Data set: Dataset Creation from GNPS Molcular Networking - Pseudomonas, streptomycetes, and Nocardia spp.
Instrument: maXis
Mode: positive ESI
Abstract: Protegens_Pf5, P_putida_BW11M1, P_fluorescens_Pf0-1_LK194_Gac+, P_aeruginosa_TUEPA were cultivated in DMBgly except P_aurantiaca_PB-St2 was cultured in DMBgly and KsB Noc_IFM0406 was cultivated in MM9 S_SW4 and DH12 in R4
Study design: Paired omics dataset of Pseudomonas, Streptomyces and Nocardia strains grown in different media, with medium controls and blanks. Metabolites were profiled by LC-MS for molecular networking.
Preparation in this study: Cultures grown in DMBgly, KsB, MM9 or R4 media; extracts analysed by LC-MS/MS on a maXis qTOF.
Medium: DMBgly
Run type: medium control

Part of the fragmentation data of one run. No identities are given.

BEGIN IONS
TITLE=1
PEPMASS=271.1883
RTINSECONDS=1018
56.9651 1
98.9759 1
112.9919 2
130.0646 1
131.0020 19
134.9945 1
135.0304 2
144.0463 1
149.0125 9
153.0424 1
167.0242 1
177.0078 6
178.0131 1
195.0188 1
198.2231 1
223.0496 1
254.2476 1
271.1887 100
END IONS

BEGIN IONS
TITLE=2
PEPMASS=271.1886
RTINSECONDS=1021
112.9919 1
130.0655 2
131.0021 15
132.0052 1
135.0298 2
149.0121 8
167.0250 1
177.0078 6
178.0164 1
195.0193 1
223.0498 1
226.1476 1
254.2491 18
255.2518 3
271.1889 100
END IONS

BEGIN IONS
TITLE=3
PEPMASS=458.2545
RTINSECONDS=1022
147.0809 25
191.1073 100
192.1110 13
END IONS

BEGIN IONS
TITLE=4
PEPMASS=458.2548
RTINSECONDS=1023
147.0807 23
191.1073 100
192.1107 13
END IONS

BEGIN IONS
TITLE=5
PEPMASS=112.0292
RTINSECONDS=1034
56.9648 96
72.9377 6
82.9805 100
86.9753 8
98.9754 6
END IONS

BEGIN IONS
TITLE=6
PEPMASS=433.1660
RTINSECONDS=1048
191.1072 8
285.1263 4
360.1509 27
361.1542 8
362.1540 51
363.1573 15
376.1705 5
377.1772 100
378.1806 29
379.1823 5
401.0886 7
404.1638 6
END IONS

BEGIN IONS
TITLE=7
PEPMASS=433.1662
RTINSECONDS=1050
191.1075 5
284.1189 4
285.1266 5
360.1506 29
361.1545 8
362.1541 48
363.1568 12
376.1695 5
377.1772 100
378.1801 26
379.1841 4
401.0881 8
404.1649 5
405.1704 6
END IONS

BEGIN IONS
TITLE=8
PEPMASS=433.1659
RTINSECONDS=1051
226.2174 6
284.1201 5
285.1268 6
360.1508 39
361.1554 12
362.1543 51
363.1569 15
376.1704 5
377.1775 100
378.1803 32
379.1837 4
401.0888 6
404.1644 11
405.1708 8
END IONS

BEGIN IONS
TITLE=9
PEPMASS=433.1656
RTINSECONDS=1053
226.2177 5
284.1195 4
285.1273 5
360.1508 39
361.1543 11
362.1538 44
363.1570 10
376.1696 5
377.1773 100
378.1809 27
404.1649 10
405.1703 6
END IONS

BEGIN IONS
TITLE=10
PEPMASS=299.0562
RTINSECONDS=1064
92.0494 15
120.0657 4
256.0406 7
256.2643 8
269.1085 4
271.0869 18
272.0906 5
273.0119 14
291.0219 8
297.1030 100
END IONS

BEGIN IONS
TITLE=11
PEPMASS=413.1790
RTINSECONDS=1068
130.0647 3
131.0010 1
144.0448 1
146.0605 2
147.0806 1
186.1026 3
188.0703 4
226.2177 4
235.0890 1
249.1028 4
250.1083 2
251.1198 1
254.2496 2
295.1086 6
296.1125 1
382.2308 1
411.3123 1
413.1793 100
END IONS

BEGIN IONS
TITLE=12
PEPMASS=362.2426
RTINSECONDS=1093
130.0644 3
131.0017 1
144.0453 1
185.0717 1
188.0706 2
226.2178 3
269.1045 1
270.2811 5
271.1366 1
271.2829 1
275.1176 9
276.1181 1
285.1039 1
293.1292 3
314.3085 1
360.1799 1
360.3476 1
362.2430 100
END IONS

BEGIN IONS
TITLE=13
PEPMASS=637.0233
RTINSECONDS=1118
130.0655 5
131.0020 100
149.0129 43
151.0082 56
167.0244 8
169.0188 20
188.0712 6
223.0511 6
253.1129 8
271.1222 18
289.1344 12
345.1587 14
378.2735 7
425.1858 14
426.1898 5
544.9771 11
562.9874 69
563.9890 8
END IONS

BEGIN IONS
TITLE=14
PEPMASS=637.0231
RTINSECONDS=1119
130.0649 5
131.0020 100
144.0440 6
149.0126 44
151.0084 48
167.0234 7
169.0181 19
188.0702 5
215.0804 5
223.0497 9
271.1232 5
378.2744 7
425.1848 5
544.9768 11
562.9881 68
563.9910 8
END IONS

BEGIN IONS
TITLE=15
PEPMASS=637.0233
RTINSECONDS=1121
130.0658 4
131.0022 100
149.0124 53
151.0085 67
167.0224 10
169.0188 25
188.0699 6
223.0493 10
226.2179 5
378.2743 10
544.9782 15
562.9870 77
563.9914 7
END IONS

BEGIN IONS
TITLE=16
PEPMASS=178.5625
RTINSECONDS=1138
56.9646 28
82.9808 15
84.9596 8
86.9754 9
91.0544 100
92.0578 7
98.9758 15
100.9915 10
107.0081 5
112.9915 26
120.0455 5
121.0659 8
125.0201 6
131.0020 71
133.0363 4
149.0127 40
166.0777 4
167.0236 6
END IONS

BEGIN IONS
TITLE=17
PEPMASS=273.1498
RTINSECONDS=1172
77.0152 51
79.0121 8
131.0021 14
136.9318 23
144.0455 10
149.0136 6
154.9420 16
172.9534 6
176.9627 12
192.9581 31
194.9741 10
210.9688 57
212.9836 13
228.9792 95
246.9446 7
246.9898 38
269.0109 35
273.1505 100
END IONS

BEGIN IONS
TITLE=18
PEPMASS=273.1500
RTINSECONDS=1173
77.0153 44
79.0125 8
131.0015 8
136.9316 21
144.0450 13
154.9418 9
172.9536 7
176.9630 13
192.9576 36
194.9750 8
210.9685 54
212.9840 10
228.9791 85
246.9899 42
264.9563 6
269.0103 36
270.3181 9
273.1504 100
END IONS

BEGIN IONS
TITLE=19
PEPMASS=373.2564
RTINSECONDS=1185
73.0649 2
282.2800 1
283.1574 1
285.1193 1
301.1695 1
371.2420 2
373.2572 100
END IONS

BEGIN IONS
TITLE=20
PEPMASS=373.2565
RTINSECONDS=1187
73.0651 1
91.0544 1
130.0650 1
131.0019 1
146.0599 1
268.2638 1
282.2801 2
283.1593 1
285.1191 1
301.1684 1
322.3112 1
323.3138 1
370.3313 1
371.2438 2
371.2701 1
371.3364 2
373.2571 100
END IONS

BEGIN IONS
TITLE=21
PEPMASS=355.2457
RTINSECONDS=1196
88.0760 1
106.0861 1
310.0986 1
336.3275 2
355.2463 100
END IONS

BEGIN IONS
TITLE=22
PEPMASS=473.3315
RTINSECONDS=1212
191.0641 22
205.0802 100
206.0830 11
207.0763 5
212.2383 7
224.2379 6
238.2538 9
264.2692 5
283.2752 4
309.2910 20
END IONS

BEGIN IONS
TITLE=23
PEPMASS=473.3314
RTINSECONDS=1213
191.0643 26
205.0799 100
206.0830 15
207.0762 5
212.2375 7
224.2381 8
238.2539 12
309.2912 20
END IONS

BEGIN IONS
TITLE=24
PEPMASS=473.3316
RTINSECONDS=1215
191.0641 27
205.0800 100
206.0828 14
207.0764 4
212.2375 8
224.2381 7
238.2536 10
264.2697 4
309.2909 20
342.3385 5
END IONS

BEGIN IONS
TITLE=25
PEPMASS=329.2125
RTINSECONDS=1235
83.0107 9
98.9848 5
111.0419 8
130.0663 8
131.0014 5
160.0172 34
161.0248 100
162.0279 5
183.0555 6
226.2157 5
229.0618 8
268.3018 7
282.1759 6
284.1187 6
302.0941 8
312.3269 4
327.2798 11
329.2130 85
END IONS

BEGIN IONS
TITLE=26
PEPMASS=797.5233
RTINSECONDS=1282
89.0599 1
312.1147 1
797.5262 100
END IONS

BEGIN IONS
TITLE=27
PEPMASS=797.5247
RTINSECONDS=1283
312.1139 1
797.5259 100
END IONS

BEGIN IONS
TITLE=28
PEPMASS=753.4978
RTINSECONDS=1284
753.4992 100
753.8043 1
753.8151 1
END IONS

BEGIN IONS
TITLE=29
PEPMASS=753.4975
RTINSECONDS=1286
753.4992 100
753.8063 1
753.8151 1
END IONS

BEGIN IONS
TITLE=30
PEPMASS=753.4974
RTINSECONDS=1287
753.4991 100
753.8170 1
END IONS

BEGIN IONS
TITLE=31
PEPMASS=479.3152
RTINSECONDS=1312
89.0598 5
242.1107 45
243.1099 6
307.2314 12
326.2049 100
326.7065 36
327.2050 17
327.7049 5
345.1784 6
391.1836 11
END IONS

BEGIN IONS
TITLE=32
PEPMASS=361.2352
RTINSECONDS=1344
131.0023 1
277.0975 1
289.2182 1
343.2276 1
358.2652 23
359.2681 22
361.2361 100
END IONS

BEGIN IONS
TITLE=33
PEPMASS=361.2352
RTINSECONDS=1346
130.0656 1
131.0018 2
233.0688 2
289.2173 2
358.2658 29
359.2680 32
361.2360 100
END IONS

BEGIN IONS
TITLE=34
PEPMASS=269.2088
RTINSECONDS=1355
71.0857 5
112.9905 5
131.0019 100
135.0311 11
149.0128 45
166.9866 4
167.0239 9
174.1281 6
177.0077 37
195.0185 8
209.1170 5
217.0935 7
223.0493 6
261.1188 6
269.2092 30
END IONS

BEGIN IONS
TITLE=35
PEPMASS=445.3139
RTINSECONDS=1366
73.0651 1
117.0919 1
340.3585 14
341.3622 3
428.4113 1
445.3148 100
END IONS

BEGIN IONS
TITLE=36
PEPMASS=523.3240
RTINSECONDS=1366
89.0601 2
188.0711 5
335.2491 26
336.2528 7
337.2555 1
373.1377 1
391.1475 1
429.1634 12
430.1653 5
431.1633 1
447.1740 8
448.1769 3
449.1735 1
523.3257 100
END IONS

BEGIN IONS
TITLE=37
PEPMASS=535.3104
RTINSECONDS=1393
203.0719 10
231.0667 19
237.0229 13
269.2093 13
281.0492 17
317.1404 37
355.2289 25
366.1152 20
367.1227 100
368.1259 16
369.1208 10
399.2553 17
404.2042 8
405.2114 20
448.2304 9
449.2376 16
533.3671 46
535.3112 64
END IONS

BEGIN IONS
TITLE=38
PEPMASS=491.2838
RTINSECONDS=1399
128.9984 6
187.0405 18
229.0881 4
236.0155 12
237.0232 38
240.1524 10
273.1140 29
322.0891 23
323.0966 100
324.0994 14
325.0935 10
355.2290 29
356.2325 6
404.2041 18
405.2113 38
406.2142 8
489.3414 39
491.2853 50
END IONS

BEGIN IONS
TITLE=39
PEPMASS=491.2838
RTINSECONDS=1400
128.9983 6
187.0404 16
236.0154 12
237.0232 36
240.1524 10
273.1138 30
322.0892 24
323.0966 100
324.0997 14
325.0933 10
355.2288 28
356.2324 5
404.2042 17
405.2114 40
406.2146 9
489.3414 24
491.2851 48
END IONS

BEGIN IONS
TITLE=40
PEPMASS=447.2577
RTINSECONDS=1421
192.9967 11
202.0642 11
203.0719 27
229.0877 100
230.0907 12
231.0839 4
278.0625 10
279.0702 53
280.0734 6
281.0668 5
311.2026 13
360.1769 11
361.1851 19
447.2591 24
END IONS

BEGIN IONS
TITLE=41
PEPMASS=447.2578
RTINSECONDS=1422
192.9970 7
202.0644 11
203.0717 28
229.0876 100
230.0911 10
231.0835 5
278.0624 8
279.0703 38
280.0738 4
311.2029 10
360.1773 7
361.1848 13
447.2584 16
END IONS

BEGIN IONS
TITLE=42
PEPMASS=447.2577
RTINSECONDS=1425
192.9969 5
202.0642 11
203.0718 29
229.0876 100
230.0908 11
231.0840 4
278.0630 5
279.0704 26
311.2026 7
360.1779 4
361.1848 11
447.2590 12
END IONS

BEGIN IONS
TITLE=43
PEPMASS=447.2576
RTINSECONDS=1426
192.9971 5
202.0643 11
203.0719 29
229.0876 100
230.0910 10
231.0848 5
278.0628 6
279.0703 27
311.2026 7
360.1774 5
361.1852 11
447.2589 13
END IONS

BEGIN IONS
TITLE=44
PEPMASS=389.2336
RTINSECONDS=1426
208.0997 1
221.0461 4
221.1081 3
222.1122 1
247.0979 1
348.2571 8
349.2648 12
350.2679 3
387.2562 1
389.2344 100
END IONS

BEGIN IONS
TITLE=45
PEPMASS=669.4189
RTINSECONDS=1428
345.2081 44
346.2113 10
347.2093 3
669.4202 100
END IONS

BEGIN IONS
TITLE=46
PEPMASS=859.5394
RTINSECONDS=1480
563.5046 1
859.5416 100
END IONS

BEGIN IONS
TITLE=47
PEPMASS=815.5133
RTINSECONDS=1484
815.5152 100
815.8424 1
END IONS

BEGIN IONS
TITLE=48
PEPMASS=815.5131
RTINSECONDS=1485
815.5150 100
815.8475 1
END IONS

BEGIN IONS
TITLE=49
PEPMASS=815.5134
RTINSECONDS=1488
815.5150 100
815.8451 2
END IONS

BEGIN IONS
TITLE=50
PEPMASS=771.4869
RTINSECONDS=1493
771.4891 100
771.8091 2
END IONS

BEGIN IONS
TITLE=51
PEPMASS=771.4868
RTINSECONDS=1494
771.4888 100
771.8095 2
END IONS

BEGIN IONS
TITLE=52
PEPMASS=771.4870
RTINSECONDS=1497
771.4890 100
771.8093 3
END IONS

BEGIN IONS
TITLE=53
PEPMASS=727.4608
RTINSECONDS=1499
589.5206 1
727.4628 100
END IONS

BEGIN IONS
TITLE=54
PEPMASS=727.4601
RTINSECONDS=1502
727.4625 100
727.7747 2
END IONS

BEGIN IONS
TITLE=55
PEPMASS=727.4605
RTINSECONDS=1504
727.4627 100
727.7731 3
END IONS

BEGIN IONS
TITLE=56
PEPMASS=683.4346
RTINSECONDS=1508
683.4360 100
683.7383 2
END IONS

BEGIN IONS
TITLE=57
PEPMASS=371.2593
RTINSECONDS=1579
202.0640 34
203.0718 100
204.0751 9
205.0681 5
331.2257 6
371.2606 31
END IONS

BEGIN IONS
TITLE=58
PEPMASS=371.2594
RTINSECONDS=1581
202.0641 34
203.0718 100
204.0750 9
371.2603 33
END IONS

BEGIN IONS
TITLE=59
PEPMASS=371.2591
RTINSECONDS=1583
202.0642 35
203.0717 100
204.0751 8
205.0682 4
371.2601 32
END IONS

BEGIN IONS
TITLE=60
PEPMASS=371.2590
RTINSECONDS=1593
202.0641 34
203.0717 100
204.0749 9
205.0679 5
371.2602 34
END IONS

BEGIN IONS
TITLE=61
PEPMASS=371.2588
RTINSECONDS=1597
202.0642 32
203.0717 100
204.0750 9
371.2603 31
END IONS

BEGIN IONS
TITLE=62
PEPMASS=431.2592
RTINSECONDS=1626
263.0723 5
369.1268 4
370.1299 4
429.3202 100
431.2607 5
END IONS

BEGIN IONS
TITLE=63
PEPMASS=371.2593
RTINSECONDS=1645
202.0640 26
203.0717 100
204.0753 10
205.0678 4
371.2603 35
END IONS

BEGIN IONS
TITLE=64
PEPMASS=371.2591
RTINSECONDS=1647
202.0640 27
203.0717 100
204.0752 10
205.0678 4
371.2602 38
END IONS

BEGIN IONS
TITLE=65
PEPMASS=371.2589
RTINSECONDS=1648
202.0640 28
203.0717 100
204.0751 10
205.0678 5
371.2602 36
END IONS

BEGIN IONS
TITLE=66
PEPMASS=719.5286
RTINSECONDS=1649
203.0717 18
371.2599 100
372.2633 41
373.2598 10
END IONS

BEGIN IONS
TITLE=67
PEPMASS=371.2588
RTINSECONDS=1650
202.0641 28
203.0717 100
204.0751 10
205.0681 4
371.2603 34
END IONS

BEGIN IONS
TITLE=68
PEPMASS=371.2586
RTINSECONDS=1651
202.0641 28
203.0717 100
204.0752 9
205.0680 4
371.2603 34
END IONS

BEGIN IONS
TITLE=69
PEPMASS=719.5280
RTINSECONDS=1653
203.0714 34
371.2600 100
371.6706 4
372.2628 75
373.2594 19
END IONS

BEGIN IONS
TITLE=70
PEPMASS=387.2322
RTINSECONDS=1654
150.0377 5
181.0763 34
182.0819 6
203.0701 11
209.1080 13
223.1235 35
224.1309 15
241.0803 100
242.0834 11
255.0960 6
315.0820 12
317.0992 6
348.0634 6
384.4471 6
385.2935 10
387.2350 5
END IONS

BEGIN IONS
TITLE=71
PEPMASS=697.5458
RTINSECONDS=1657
289.2201 5
307.2308 100
308.2340 34
309.2286 9
349.2776 83
350.2810 21
351.2774 5
END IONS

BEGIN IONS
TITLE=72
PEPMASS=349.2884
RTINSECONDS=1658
71.0853 4
77.0052 31
217.1619 31
218.1653 4
235.1727 6
245.1934 11
263.2039 8
289.2196 19
307.2315 100
307.7904 4
308.2333 85
309.2279 22
END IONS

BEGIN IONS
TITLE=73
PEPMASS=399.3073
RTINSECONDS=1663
214.2537 1
396.4577 11
397.4610 6
399.3091 100
END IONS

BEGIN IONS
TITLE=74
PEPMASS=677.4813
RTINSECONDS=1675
89.0601 1
203.0718 2
327.2334 1
355.2836 1
371.2601 14
372.2637 4
373.2584 1
375.2991 1
391.3308 1
677.4827 100
END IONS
